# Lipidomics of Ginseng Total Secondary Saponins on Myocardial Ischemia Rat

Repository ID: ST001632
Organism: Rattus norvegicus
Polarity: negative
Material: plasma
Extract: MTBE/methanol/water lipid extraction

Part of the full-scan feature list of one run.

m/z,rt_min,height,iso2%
717.478,13.71,3.9e3,-
1011.641,13.71,3.8e3,-
933.625,13.71,3.1e3,-
934.642,13.73,3.1e3,-
986.642,13.73,2.8e3,-
907.622,13.74,6.7e3,47
874.679,13.74,2.8e3,-
718.614,13.74,2.1e3,-
601.394,13.78,4.9e3,-
694.636,13.80,3.1e3,-
874.538,13.80,9.9e2,-
858.680,13.82,5.7e3,-
602.388,13.82,4.9e3,-
999.656,13.82,3.6e3,-
957.670,13.84,6.9e3,-
912.719,13.84,6.0e3,-
984.745,13.84,5.8e3,-
958.688,13.84,5.8e3,-
813.687,13.84,4.7e3,-
828.570,13.84,4.3e3,-
921.638,13.84,4.1e3,-
948.657,13.84,3.9e3,-
1010.761,13.84,3.7e3,-
874.642,13.84,1.3e3,-
714.443,13.84,1.2e3,-
729.637,13.85,4.7e3,-
780.635,13.85,4.0e3,-
713.442,13.85,1.2e3,-
917.733,13.85,1.2e3,-
942.642,13.85,9.5e2,-
748.608,13.87,6.1e3,-
742.500,13.87,3.7e3,-
696.607,13.87,3.5e3,-
723.626,13.87,1.4e3,-
804.564,13.87,1.1e3,-
874.024,13.87,8.1e2,-
719.631,13.89,3.7e3,-
916.704,13.91,5.7e3,-
890.683,13.91,4.0e3,-
832.612,13.94,2.4e3,-
830.563,13.94,2.1e3,-
898.581,13.94,1.9e3,-
856.611,13.96,2.0e3,-
832.664,13.96,1.4e3,-
820.566,13.96,1.4e3,-
805.581,13.98,2.4e3,-
828.580,13.98,2.2e3,-
923.585,14.00,2.5e3,-
845.569,14.00,1.5e3,-
986.762,14.04,6.1e3,-
832.596,14.04,1.5e3,-
955.712,14.05,4.8e3,-
877.696,14.05,4.6e3,-
942.816,14.07,3.4e3,-
710.623,14.07,2.3e3,-
720.633,14.07,2.0e3,-
826.532,14.07,1.2e3,-
836.561,14.09,1.7e3,-
694.619,14.11,3.8e3,-
713.441,14.11,1.2e3,-
1012.778,14.16,5.9e3,-
856.597,14.16,3.0e3,-
713.456,14.16,1.3e3,-
696.652,14.20,4.8e3,-
1100.246,14.22,2.3e3,-
662.647,14.24,5.5e3,-
740.678,14.24,4.1e3,-
747.663,14.24,2.6e3,-
776.640,14.25,2.6e3,-
918.719,14.25,2.5e3,-
1014.792,14.29,3.2e3,-
856.612,14.31,2.5e3,-
713.454,14.31,1.2e3,-
714.453,14.35,1.1e3,-
819.553,14.36,2.5e3,-
1015.796,14.36,2.1e3,-
845.568,14.36,1.7e3,-
895.553,14.40,1.5e3,-
861.699,14.42,2.3e3,-
418.293,14.44,1.3e3,-
413.279,14.44,1.2e3,-
951.681,14.47,1.7e3,-
847.585,14.47,1.1e3,-
846.680,14.49,2.0e3,-
712.638,14.51,3.2e3,-
804.564,14.51,1.4e3,-
964.777,14.53,3.2e3,-
858.712,14.55,3.5e3,-
856.612,14.55,1.8e3,-
843.553,14.58,1.9e3,-
836.568,14.60,1.5e3,-
871.584,14.62,2.6e3,-
885.523,14.62,1.1e3,-
713.456,14.62,8.6e2,-
904.576,14.64,2.3e3,-
821.567,14.64,1.4e3,-
829.582,14.64,1.4e3,-
790.583,14.67,1.8e3,-
985.799,14.69,3.2e3,-
1011.814,14.71,2.7e3,-
